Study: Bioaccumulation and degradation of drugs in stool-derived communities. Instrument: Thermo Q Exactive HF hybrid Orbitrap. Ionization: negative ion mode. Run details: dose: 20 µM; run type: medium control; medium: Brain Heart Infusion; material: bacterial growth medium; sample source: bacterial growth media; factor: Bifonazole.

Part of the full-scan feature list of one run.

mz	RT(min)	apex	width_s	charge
345.141	2.83	5.5e5	2	-
258.110	2.83	5.3e5	2	-
191.006	2.83	5.0e5	5	-
253.014	2.83	4.1e5	2	-
676.308	2.83	4.0e5	2	-
459.137	2.83	3.9e5	2	-
289.067	2.83	3.3e5	2	-
387.236	2.83	2.4e5	3	-
368.194	2.83	1.4e5	5	-
71.013	2.83	1.3e5	12	-
174.088	2.83	1.2e6	2	-
361.102	2.83	5.6e5	2	-
602.196	2.83	4.7e5	2	-
443.080	2.83	4.2e5	2	-
267.072	2.83	2.4e5	3	-
128.959	2.83	1.9e5	7	-
317.008	2.83	1.7e5	3	-
202.083	2.84	8.7e5	2	-
456.210	2.84	8.5e5	2	-
393.152	2.84	7.7e5	4	-
343.210	2.84	6.9e5	3	-
131.082	2.84	5.1e5	2	-
337.125	2.84	4.7e5	3	-
324.168	2.84	4.6e5	3	-
416.179	2.84	2.3e5	2	-
190.035	2.84	2.0e5	4	-
318.131	2.85	1.4e6	3	-
171.006	2.85	8.4e5	2	-
191.064	2.85	7.6e5	6	-
308.099	2.85	6.0e5	2	-
293.049	2.85	5.7e5	2	-
329.220	2.85	3.7e5	6	-
343.235	2.85	3.0e5	3	-
215.032	2.85	2.9e5	2	-
201.135	2.85	2.3e5	2	-
313.152	2.85	1.9e5	2	-
319.115	2.85	1.6e5	3	-
523.325	2.86	1.0e6	3	1
559.199	2.86	6.7e5	2	-
511.098	2.86	6.0e5	1	-
149.008	2.86	5.8e5	3	-
701.275	2.86	5.1e5	2	-
235.076	2.86	3.9e5	2	-
385.173	2.86	3.3e5	2	-
561.217	2.86	2.8e5	1	-
415.183	2.86	1.6e5	5	-
547.227	2.86	1.1e6	2	2
210.991	2.86	1.1e6	2	-
545.184	2.86	9.5e5	2	1
315.204	2.86	9.3e5	3	1
346.056	2.86	6.4e5	3	-
276.120	2.86	6.0e5	4	-
459.045	2.86	5.3e5	3	-
415.231	2.86	5.0e5	2	-
473.163	2.86	4.2e5	2	-
601.212	2.86	3.4e5	2	-
513.123	2.86	3.4e5	2	-
475.131	2.86	2.1e5	2	-
592.209	2.86	2.1e5	2	-
504.232	2.86	2.1e5	3	-
499.180	2.86	1.8e5	2	-
218.030	2.86	1.8e5	3	-
367.136	2.86	1.7e5	2	-
557.258	2.86	1.6e5	2	-
532.189	2.86	1.5e5	2	-
159.077	2.86	1.3e5	2	-
254.034	2.86	1.3e5	2	-
341.109	2.87	1.4e6	2	1
589.211	2.87	1.3e6	2	1
377.086	2.87	1.1e6	3	-
431.104	2.87	8.6e5	3	1
558.216	2.87	8.4e5	2	-
354.179	2.87	7.9e5	3	1
729.232	2.87	7.7e5	2	-
722.301	2.87	7.1e5	2	1
228.064	2.87	6.2e5	3	-
598.285	2.87	5.8e5	2	-
250.093	2.87	4.6e5	4	-
373.192	2.87	4.1e5	2	-
414.200	2.87	3.2e5	2	-
379.083	2.87	3.2e5	2	-
401.168	2.87	2.9e5	3	-
122.072	2.87	2.7e5	2	-
311.038	2.87	2.7e5	2	-
745.301	2.87	2.6e5	2	-
358.174	2.87	2.3e5	2	-
168.042	2.87	2.3e5	2	-
533.137	2.87	2.0e5	2	-
320.146	2.87	2.0e5	2	-
166.965	2.87	1.9e5	3	-
304.145	2.87	1.3e5	2	-
403.184	2.88	1.1e6	7	-
433.194	2.88	8.2e5	2	1
419.179	2.88	4.4e5	3	-
167.997	2.88	3.1e5	2	-
587.268	2.88	2.9e5	4	-
396.189	2.88	2.7e5	2	-
373.221	2.88	2.4e5	3	-
395.131	2.88	1.9e5	3	-
665.146	2.88	1.8e5	2	-
422.178	2.88	1.6e5	3	-
515.266	2.88	1.5e5	2	-
292.153	2.88	1.3e5	2	-
272.173	2.88	1.5e6	3	1
547.200	2.88	1.1e6	1	-
323.029	2.88	8.3e5	2	-
304.115	2.88	6.9e5	2	-
544.226	2.88	4.4e5	2	-
329.147	2.88	4.1e5	2	-
460.205	2.88	4.1e5	7	-
543.690	2.88	3.0e5	2	2
276.139	2.88	2.7e5	2	-
447.173	2.88	2.7e5	4	-
348.142	2.88	2.1e5	3	-
375.152	2.88	1.7e5	4	-
400.232	2.88	1.6e5	2	-
416.252	2.88	1.6e5	3	-
253.057	2.88	1.6e5	3	-
253.131	2.89	7.4e5	2	-
473.091	2.89	6.9e5	2	-
246.110	2.89	6.6e5	2	-
178.072	2.89	5.2e5	2	-
206.067	2.89	2.6e5	2	-
343.162	2.89	2.3e5	2	-
487.216	2.89	2.1e5	4	-
547.289	2.89	1.8e5	2	-
115.003	2.90	1.0e6	2	-
161.056	2.90	8.3e5	3	-
537.063	2.90	6.3e5	2	-
114.019	2.90	4.9e5	2	-
185.056	2.90	4.7e5	3	-
677.339	2.90	3.9e5	2	1
133.027	2.90	2.8e5	2	-
191.003	2.90	2.7e5	1	-
405.071	2.90	2.4e5	3	-
543.243	2.90	2.1e5	2	-
140.011	2.90	1.6e5	2	-
362.022	2.90	1.3e5	2	-
190.973	2.90	1.3e6	6	-
415.124	2.90	3.4e5	2	-
371.157	2.90	2.8e5	3	-
301.045	2.90	2.2e5	2	-
279.018	2.90	2.0e5	1	-
336.168	2.90	1.7e5	2	-
329.195	2.90	1.6e5	2	-
322.045	2.91	1.5e6	2	-
483.294	2.91	1.2e6	2	1
294.928	2.91	5.1e5	2	-
158.925	2.91	5.1e5	2	-
178.940	2.91	5.0e5	2	-
257.126	2.91	4.6e5	4	-
308.162	2.91	4.5e5	3	-
210.962	2.91	4.4e5	3	-
257.114	2.91	4.0e5	2	-
420.022	2.91	3.7e5	2	-
197.895	2.91	3.5e5	2	-
373.066	2.91	3.4e5	2	-
559.237	2.91	3.2e5	2	-
581.271	2.91	2.9e5	2	-
331.055	2.91	2.6e5	3	-
376.136	2.91	2.3e5	3	-
204.015	2.91	2.2e5	2	-
236.023	2.91	2.1e5	2	-
314.905	2.91	2.0e5	2	-
443.192	2.91	2.0e5	3	-
399.165	2.91	1.9e5	3	-
310.152	2.91	1.7e5	2	-
98.973	2.92	1.4e6	2	-
196.950	2.92	1.2e6	2	-
96.973	2.92	8.6e5	2	-
96.972	2.92	8.3e5	3	-
202.083	2.92	6.1e5	3	-
342.144	2.92	5.8e5	2	-
443.631	2.92	5.4e5	3	2
178.884	2.92	3.7e5	2	-
264.147	2.92	3.1e5	3	-
401.108	2.92	2.3e5	2	-
112.936	2.92	2.2e5	2	-
96.701	2.92	2.1e5	2	-
97.973	2.92	2.0e5	2	-
401.216	2.92	1.7e5	8	-
355.103	2.92	1.7e5	2	-
303.131	2.92	6.2e5	3	-
164.956	2.92	3.2e5	4	-
301.188	2.92	3.2e5	5	-
412.113	2.92	3.1e5	3	-
216.928	2.92	2.4e5	3	-
238.003	2.92	2.1e5	2	-
277.033	2.92	1.5e5	3	-
186.965	2.92	1.3e5	2	-
300.049	2.93	6.1e5	2	-
460.028	2.93	5.3e5	2	-
433.158	2.93	5.0e5	3	-
85.029	2.93	2.2e5	5	-
372.081	2.93	2.2e5	2	-
270.157	2.93	2.0e5	3	-
406.076	2.93	1.7e5	3	-
229.156	2.93	1.4e5	27	-
199.001	2.93	1.4e5	7	-
274.105	2.94	1.3e6	3	-
369.058	2.94	9.0e5	2	-
383.059	2.94	6.6e5	1	-
543.170	2.94	4.8e5	2	-
423.163	2.94	4.4e5	4	2
297.083	2.94	2.6e5	3	-
404.131	2.94	2.3e5	2	-
248.078	2.94	2.2e5	2	-
330.071	2.94	2.0e5	3	-
191.763	2.94	1.7e5	2	-
174.101	2.95	1.4e6	2	-
246.073	2.95	1.4e6	2	-
445.193	2.95	1.2e6	2	-
309.132	2.95	1.2e6	1	-
180.148	2.95	7.1e5	2	-
195.051	2.95	6.5e5	4	-
444.247	2.95	6.5e5	3	-
673.269	2.95	5.9e5	3	1
155.059	2.95	5.8e5	2	-
328.174	2.95	5.2e5	2	-
362.121	2.95	4.4e5	3	-
673.317	2.95	4.3e5	2	-
420.174	2.95	3.6e5	2	-
250.093	2.95	2.9e5	3	-
251.115	2.95	2.5e5	3	-
262.105	2.95	2.3e5	4	-
375.152	2.95	2.0e5	2	-
206.750	2.95	1.6e5	2	-
469.278	2.95	1.5e6	2	1
393.222	2.95	1.3e6	2	1
308.099	2.95	1.2e6	2	-
188.067	2.95	1.0e6	2	-
266.088	2.95	9.5e5	3	1
292.115	2.95	9.5e5	2	-
259.105	2.95	8.9e5	2	-
242.151	2.95	8.9e5	2	-
345.214	2.95	8.4e5	2	1
156.077	2.95	8.4e5	2	-
190.072	2.95	8.3e5	4	-
567.334	2.95	8.0e5	2	-
619.305	2.95	6.4e5	2	-
521.328	2.95	4.4e5	2	-
280.104	2.95	4.1e5	4	-
387.152	2.95	3.7e5	2	-
93.045	2.95	3.4e5	2	-
379.136	2.95	3.1e5	2	-
110.071	2.95	3.1e5	2	-
351.141	2.95	2.9e5	2	-
293.099	2.95	2.8e5	3	-
455.263	2.95	2.8e5	2	-
137.035	2.95	2.5e5	4	-
531.279	2.95	2.5e5	3	-
307.115	2.95	2.2e5	2	-
501.268	2.95	1.9e5	3	-
217.083	2.95	1.7e5	3	-
135.029	2.95	1.6e5	3	-
441.210	2.95	1.6e5	2	-
108.056	2.95	1.5e5	2	-
368.158	2.95	1.3e5	2	-
373.209	2.96	1.4e6	3	1
325.162	2.96	8.9e5	1	-
68.995	2.96	7.5e5	10	-
472.205	2.96	7.2e5	2	-
239.115	2.96	6.1e5	2	-
289.115	2.96	5.4e5	3	-
358.210	2.96	5.2e5	2	-
153.148	2.96	4.8e5	2	-
236.077	2.96	4.3e5	3	-
460.242	2.96	4.2e5	2	-
331.126	2.96	4.0e5	3	-
505.179	2.96	3.7e5	3	-
367.136	2.96	3.7e5	2	-
61.987	2.96	3.6e5	9	-
376.101	2.96	3.6e5	2	-
372.225	2.96	3.5e5	2	-
430.231	2.96	3.4e5	4	-
146.095	2.96	3.3e5	2	-
340.163	2.96	2.8e5	2	-
516.280	2.96	2.8e5	2	-
420.235	2.96	2.7e5	2	-
276.084	2.96	2.6e5	2	-
305.018	2.96	2.5e5	2	-
402.236	2.96	2.3e5	2	-
408.199	2.96	2.0e5	2	-
187.108	2.96	1.8e5	6	-
349.136	2.96	1.8e5	2	-
425.180	2.96	1.8e5	3	-
386.241	2.96	1.7e5	7	-
245.023	2.96	1.7e5	2	-
459.258	2.96	1.6e5	2	-
473.273	2.96	1.6e5	3	-
247.130	2.96	1.4e5	3	-
531.206	2.96	1.4e5	2	-
416.215	2.96	1.3e5	2	-
243.062	2.97	1.1e6	2	-
211.083	2.97	1.1e6	3	-
171.041	2.97	9.6e5	2	-
215.067	2.97	9.0e5	2	-
388.147	2.97	8.9e5	2	1
287.173	2.97	8.1e5	2	-
290.100	2.97	6.8e5	3	-
337.126	2.97	6.0e5	3	-
406.220	2.97	5.3e5	3	1
359.194	2.97	5.3e5	3	-
162.040	2.97	5.2e5	3	-
361.137	2.97	4.9e5	3	-
189.051	2.97	4.9e5	3	-
492.294	2.97	4.1e5	3	-
382.174	2.97	3.4e5	2	-
326.147	2.97	3.2e5	2	-
388.220	2.97	3.1e5	2	-
248.089	2.97	2.6e5	2	-
391.148	2.97	2.3e5	3	-
485.201	2.97	2.2e5	3	-
444.174	2.97	2.2e5	2	-
332.032	2.97	2.0e5	2	-
367.173	2.97	1.7e5	2	-
318.167	2.97	1.4e5	2	-
815.294	2.97	1.4e5	2	-
474.257	2.97	1.3e5	3	-
137.024	2.97	1.3e5	3	-
432.246	2.97	1.3e5	2	-
116.928	2.97	1.0e6	20	-
497.102	2.97	6.4e5	2	-
115.920	2.97	6.4e5	11	-
460.224	2.97	6.2e5	2	-
320.110	2.97	5.7e5	3	-
365.120	2.97	3.9e5	3	-
245.089	2.97	3.5e5	2	-
395.131	2.97	3.1e5	3	-
357.104	2.97	2.9e5	2	-
317.183	2.97	2.5e5	3	-
318.094	2.97	2.4e5	3	-
293.049	2.97	2.2e5	4	-
403.147	2.97	2.0e5	3	-
390.116	2.97	1.9e5	2	-
432.174	2.97	1.4e5	3	-
418.159	2.97	1.4e5	3	-
428.227	2.97	1.4e5	2	-
479.200	2.97	1.4e5	3	-
282.121	2.98	1.1e6	2	1
294.083	2.98	1.0e6	3	1
491.164	2.98	1.0e6	3	1
348.105	2.98	8.2e5	3	1
519.158	2.98	3.6e5	2	1
317.110	2.98	3.0e5	4	1
316.115	2.98	2.3e5	4	-
314.113	2.98	2.0e5	2	-
377.132	2.98	1.5e5	2	-
306.094	2.98	1.5e5	2	-
171.006	2.98	1.4e5	2	-
245.126	2.99	8.8e5	2	-
229.047	2.99	4.2e5	2	-
462.185	2.99	3.2e5	3	-
532.238	2.99	3.0e5	2	-
242.078	2.99	2.7e5	3	-
490.180	2.99	2.2e5	2	-
540.172	2.99	1.5e5	3	-
417.103	2.99	1.5e5	2	-
274.152	3.00	5.9e5	3	-
201.051	3.00	5.5e5	2	-
404.142	3.00	3.1e5	3	-
191.009	3.00	3.0e5	15	-
217.119	3.00	3.0e5	5	-
681.179	3.00	1.7e5	2	-
520.750	3.00	1.6e5	3	-
704.240	3.00	1.4e5	3	-
345.178	3.00	5.0e5	3	1
317.147	3.00	4.7e5	3	1
374.132	3.00	3.1e5	4	1
304.526	3.00	2.9e5	2	-
224.068	3.00	2.7e5	3	-
610.060	3.00	1.5e5	2	-
302.147	3.01	7.7e5	2	-
230.126	3.01	6.0e5	3	1
268.105	3.01	3.5e5	3	1
521.739	3.01	2.5e5	3	2
660.809	3.01	2.5e5	4	2
361.045	3.01	1.9e5	2	-
191.033	3.01	1.7e5	8	-
414.284	3.01	1.5e5	3	-
473.092	3.01	1.4e5	3	-
202.119	3.02	1.5e6	3	1
335.158	3.02	7.0e5	3	1
269.089	3.02	6.3e5	3	1
324.529	3.02	4.6e5	2	2
191.011	3.02	3.8e5	6	-
303.168	3.02	2.3e5	3	-
161.093	3.02	2.1e5	3	-
652.343	3.02	2.1e5	3	-
228.063	3.02	1.9e5	3	-
359.169	3.02	1.8e5	3	-
386.278	3.02	1.7e5	4	-
477.148	3.02	1.6e5	3	-
85.028	3.02	1.3e5	13	-
111.008	3.03	1.5e6	7	-
549.217	3.03	1.4e6	2	1
301.163	3.03	7.2e5	2	-
260.137	3.03	5.6e5	2	-
273.157	3.03	4.4e5	3	1
203.103	3.03	4.1e5	3	-
